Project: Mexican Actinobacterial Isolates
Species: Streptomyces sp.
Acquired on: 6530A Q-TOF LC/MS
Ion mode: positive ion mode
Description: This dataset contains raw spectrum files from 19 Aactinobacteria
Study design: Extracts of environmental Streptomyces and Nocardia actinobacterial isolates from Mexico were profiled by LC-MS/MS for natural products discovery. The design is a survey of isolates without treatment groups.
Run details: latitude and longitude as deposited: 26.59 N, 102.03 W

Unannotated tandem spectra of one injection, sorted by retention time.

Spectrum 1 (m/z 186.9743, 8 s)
96.9617[31%]
100.9280[100%]
130.9482[40%]

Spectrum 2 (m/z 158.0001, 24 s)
51.2620[15%]
72.9845[27%]
95.4796[20%]
95.9703[28%]
116.9749[100%]

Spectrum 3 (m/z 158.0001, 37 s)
73.0550[3%]
84.0398[13%]
95.9681[19%]
116.9754[100%]

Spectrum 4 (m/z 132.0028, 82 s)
72.9413[100%]
73.3091[5%]
88.0119[61%]
113.9636[48%]

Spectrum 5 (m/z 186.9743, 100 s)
96.9591[17%]
97.9642[42%]
99.5116[5%]
100.9310[100%]

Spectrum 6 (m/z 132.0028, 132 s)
70.9352[6%]
71.0065[6%]
88.0147[100%]
89.0758[58%]

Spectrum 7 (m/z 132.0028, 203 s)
88.0143[58%]
88.5433[10%]
90.8982[72%]
90.9761[100%]
91.3510[5%]

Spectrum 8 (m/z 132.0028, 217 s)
51.9385[5%]
90.9048[45%]
90.9776[63%]
113.9589[100%]

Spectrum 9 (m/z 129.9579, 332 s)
72.0795[99%]
88.9282[100%]
88.9817[28%]
99.9194[9%]

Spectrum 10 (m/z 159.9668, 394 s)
96.9387[17%]
97.9677[100%]
98.1580[3%]
98.6678[5%]
100.9286[63%]

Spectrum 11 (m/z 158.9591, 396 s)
55.9408[100%]
96.9774[17%]
97.9726[5%]
116.9720[31%]

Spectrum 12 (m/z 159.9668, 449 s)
56.9424[61%]
64.9950[2%]
72.9334[18%]
97.9684[100%]
98.1186[5%]
100.9268[16%]
141.9541[4%]

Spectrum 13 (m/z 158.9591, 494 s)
55.9339[100%]
94.9886[13%]
95.0840[82%]
108.9628[11%]
140.9653[11%]

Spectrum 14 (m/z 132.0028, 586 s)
67.9294[52%]
72.9375[100%]
90.8993[31%]
95.9717[55%]
96.1334[8%]

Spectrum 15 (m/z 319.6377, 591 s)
161.5763[31%]
203.0789[100%]
306.0944[13%]

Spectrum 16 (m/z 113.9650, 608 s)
72.9349[100%]
103.1483[5%]

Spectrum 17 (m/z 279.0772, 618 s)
55.0552[29%]
154.0834[22%]
214.9261[39%]
228.0259[16%]
261.0716[100%]
262.7368[4%]

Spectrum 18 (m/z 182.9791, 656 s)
96.9322[8%]
96.9774[5%]
97.9683[100%]
105.0320[16%]
111.1113[58%]

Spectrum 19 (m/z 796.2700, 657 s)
72.0789[61%]
84.0394[58%]
99.0520[46%]
131.0814[100%]
153.0660[37%]
201.0674[35%]
289.0306[51%]
289.0882[35%]
365.0797[40%]
374.0959[52%]
416.0553[64%]
423.1043[33%]
699.1155[33%]
788.3199[33%]

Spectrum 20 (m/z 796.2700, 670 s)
153.0685[56%]
244.0695[100%]
336.0912[73%]
377.9869[40%]
390.0121[48%]
394.1285[35%]
401.0994[56%]
432.1130[45%]
593.1060[42%]
629.2277[45%]
639.1064[30%]
656.2551[27%]
686.2765[40%]
740.1291[37%]

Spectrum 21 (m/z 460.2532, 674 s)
81.0639[5%]
84.0792[86%]
189.0868[30%]
246.0481[19%]
246.1286[100%]
272.1441[35%]
284.0964[44%]

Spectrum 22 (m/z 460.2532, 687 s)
101.0260[48%]
148.9209[98%]
189.0689[100%]
246.1347[91%]

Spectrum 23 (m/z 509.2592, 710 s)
103.0527[29%]
115.0441[15%]
120.0817[100%]
130.0867[15%]
160.0713[3%]
249.8955[4%]
277.1468[5%]
346.9943[5%]

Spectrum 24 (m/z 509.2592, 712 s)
120.0813[100%]
171.1457[11%]
249.1537[19%]
277.1595[48%]
305.6944[7%]

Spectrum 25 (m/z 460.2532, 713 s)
85.0601[43%]
99.0441[100%]
115.0359[52%]
130.1002[33%]
159.0637[18%]
260.9812[22%]
360.1564[12%]
360.2522[12%]
408.1804[18%]
453.2272[43%]

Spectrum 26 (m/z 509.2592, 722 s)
72.0817[37%]
120.0827[100%]
130.0769[11%]
160.0755[11%]
211.1430[6%]
233.1030[3%]
249.1629[11%]
372.1754[4%]

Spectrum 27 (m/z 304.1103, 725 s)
215.1072[12%]
230.0481[19%]
245.0685[79%]
260.2902[6%]
262.1029[100%]
263.1768[8%]

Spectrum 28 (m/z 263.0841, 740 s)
199.0847[5%]
229.0455[8%]
230.0489[100%]
230.1269[3%]
245.0682[18%]
259.1500[18%]

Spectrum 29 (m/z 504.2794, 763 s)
159.0592[6%]
167.8261[100%]
167.9121[3%]
191.1572[28%]
201.0439[9%]
217.9715[3%]
246.1174[19%]

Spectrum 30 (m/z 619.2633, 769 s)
220.0276[37%]
245.0689[5%]
321.1167[100%]
343.1439[9%]
469.0873[21%]

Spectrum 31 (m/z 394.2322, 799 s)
86.0960[23%]
120.0788[100%]
130.0804[42%]
186.0265[10%]
201.1137[4%]
274.0881[7%]

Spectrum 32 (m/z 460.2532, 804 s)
62.0598[12%]
87.0462[16%]
102.0914[100%]
103.1421[12%]
115.0345[23%]
123.1118[8%]
124.0254[5%]
128.1019[6%]
145.0477[11%]
159.0592[10%]
279.0810[4%]
306.1808[7%]
326.0281[10%]
423.0441[4%]

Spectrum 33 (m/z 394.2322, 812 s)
72.0782[77%]
91.4254[7%]
93.2043[14%]
120.0796[100%]
120.2095[5%]
158.0850[27%]

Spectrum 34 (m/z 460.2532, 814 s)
81.0728[62%]
84.0884[25%]
98.0927[9%]
102.0941[100%]
102.1350[9%]
111.0492[26%]
123.1146[8%]
419.0879[5%]

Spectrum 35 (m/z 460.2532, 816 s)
67.0544[7%]
79.0572[6%]
84.0812[9%]
84.1007[5%]
102.0905[100%]
123.1123[5%]
159.0574[15%]
218.8135[2%]
328.1041[16%]

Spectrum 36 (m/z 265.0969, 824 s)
70.0652[100%]
167.0454[35%]
206.1084[69%]
234.8673[25%]
247.0808[89%]

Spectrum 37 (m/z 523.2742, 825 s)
81.0730[3%]
86.0955[18%]
120.0797[100%]
130.0915[26%]
163.1189[10%]
249.1490[23%]
249.8675[25%]
281.1473[30%]
367.2026[15%]
441.0895[5%]
523.2786[8%]

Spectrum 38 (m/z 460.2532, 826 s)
102.0911[87%]
108.0408[100%]
117.0668[33%]
123.1099[23%]
243.9521[4%]
262.0198[5%]
337.1235[9%]

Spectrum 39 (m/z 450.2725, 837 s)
120.0768[30%]
159.9755[20%]
186.1052[86%]
221.1798[4%]
356.0060[13%]
388.0976[10%]
388.1273[7%]
406.2815[100%]

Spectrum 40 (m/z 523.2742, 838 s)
72.0785[54%]
86.0977[47%]
120.0775[100%]
120.8792[3%]
121.0737[4%]
130.0843[21%]
160.0770[19%]
218.9892[9%]
243.1654[4%]
247.1291[9%]

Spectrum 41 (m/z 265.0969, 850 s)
93.0618[32%]
206.0784[100%]
207.0763[30%]
247.0908[88%]

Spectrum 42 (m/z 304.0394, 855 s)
156.0267[14%]
165.0481[36%]
170.0870[34%]
217.0430[14%]
244.0414[34%]
251.9614[13%]
258.0558[10%]
266.0406[9%]
271.9634[10%]
276.0749[100%]
277.0808[5%]
280.9714[25%]
298.9698[42%]

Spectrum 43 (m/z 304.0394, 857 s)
88.0758[18%]
174.0505[22%]
208.0549[32%]
216.9502[29%]
231.0660[28%]
243.0415[18%]
243.9430[18%]
244.0529[34%]
264.0063[13%]
269.9720[22%]
273.0259[36%]
276.0870[100%]
277.7079[12%]
287.9852[30%]

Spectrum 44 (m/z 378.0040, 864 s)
93.0690[10%]
123.0745[18%]
268.0036[8%]
283.9958[25%]
298.9583[19%]
314.9965[4%]
315.0970[25%]
315.2696[4%]
331.9984[100%]

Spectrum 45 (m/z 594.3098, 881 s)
86.0990[37%]
86.9755[11%]
88.0806[13%]
103.0542[17%]
103.0845[4%]
120.0817[100%]
120.8428[7%]
158.0771[11%]
187.0709[25%]
205.0705[5%]
231.1513[17%]
514.1224[8%]

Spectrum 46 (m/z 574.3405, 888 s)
72.0779[100%]
86.0965[73%]
130.0884[28%]
201.1613[12%]
211.1373[33%]
243.0169[23%]
467.8149[13%]

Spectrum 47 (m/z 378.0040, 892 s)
267.9543[22%]
290.8151[11%]
313.9893[100%]
332.0037[45%]
332.2104[6%]
334.0712[5%]

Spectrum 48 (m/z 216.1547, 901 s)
69.0731[9%]
83.0466[100%]
109.1002[83%]
111.0798[39%]
135.1146[8%]
152.1368[37%]
153.1232[23%]
174.1472[65%]
180.1353[16%]

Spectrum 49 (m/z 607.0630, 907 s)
246.9745[85%]
256.0013[92%]
258.0672[33%]
273.9985[25%]
274.9690[29%]
289.9895[98%]
316.9973[100%]
317.9717[75%]
320.0069[72%]
331.9843[23%]
332.9843[20%]
345.0005[70%]
485.0468[18%]
521.0569[34%]

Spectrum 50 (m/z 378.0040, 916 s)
180.0519[10%]
239.9824[37%]
244.9427[28%]
285.9630[27%]
298.9675[26%]
313.9928[100%]
314.3643[4%]
332.0031[36%]
365.2424[11%]

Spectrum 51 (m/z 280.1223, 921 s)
164.0124[4%]
179.0317[14%]
196.0659[100%]
245.0887[17%]
262.1013[6%]

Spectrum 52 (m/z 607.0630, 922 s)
255.9970[25%]
274.0122[15%]
274.9646[32%]
289.9884[14%]
299.9656[33%]
317.0043[100%]
317.9956[25%]
319.9949[35%]
322.9693[19%]
345.0006[46%]
347.9587[15%]
473.0448[19%]
474.0632[15%]
506.0190[17%]

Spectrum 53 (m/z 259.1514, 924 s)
120.0780[18%]
125.0922[100%]
211.0643[8%]
215.1235[82%]

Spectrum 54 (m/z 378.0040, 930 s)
241.9906[16%]
269.0009[40%]
283.9848[14%]
296.9572[15%]
297.0013[3%]
298.9529[13%]
313.9750[9%]
315.0880[3%]
331.9884[100%]

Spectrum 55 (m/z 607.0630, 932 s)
228.0023[26%]
274.9665[14%]
286.9723[10%]
289.9960[28%]
299.9671[13%]
300.9712[8%]
317.0004[100%]
317.9899[19%]
318.9908[39%]
320.0151[26%]
344.9942[24%]
506.0582[25%]
521.0422[15%]
532.0046[9%]

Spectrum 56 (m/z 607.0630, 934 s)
256.0033[24%]
272.9524[8%]
273.0004[9%]
274.0076[16%]
274.9514[10%]
289.9847[35%]
291.9962[11%]
316.9989[100%]
318.9893[9%]
320.0107[21%]
332.9990[55%]
344.9977[27%]
506.0208[39%]
521.0585[34%]

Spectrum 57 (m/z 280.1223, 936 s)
148.0693[26%]
150.0250[6%]
179.0367[35%]
181.0485[22%]
196.0680[100%]

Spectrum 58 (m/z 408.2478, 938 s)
118.0805[43%]
120.0819[100%]
120.1379[5%]
121.0021[21%]
144.1015[50%]
150.0876[28%]
218.1429[6%]
271.0293[22%]
274.6993[6%]

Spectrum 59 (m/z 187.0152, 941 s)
71.0473[73%]
93.1953[4%]
96.9574[33%]
128.5168[3%]
136.4826[100%]
141.9600[9%]
143.4876[31%]
143.6508[6%]
144.4933[16%]

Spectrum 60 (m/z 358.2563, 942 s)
81.0691[2%]
84.0785[37%]
85.0655[27%]
99.0431[35%]
101.0227[36%]
102.0946[5%]
128.1022[2%]
145.0524[34%]
201.1082[9%]
207.1443[14%]
218.1413[13%]
258.1680[100%]
260.0365[9%]
340.2494[10%]
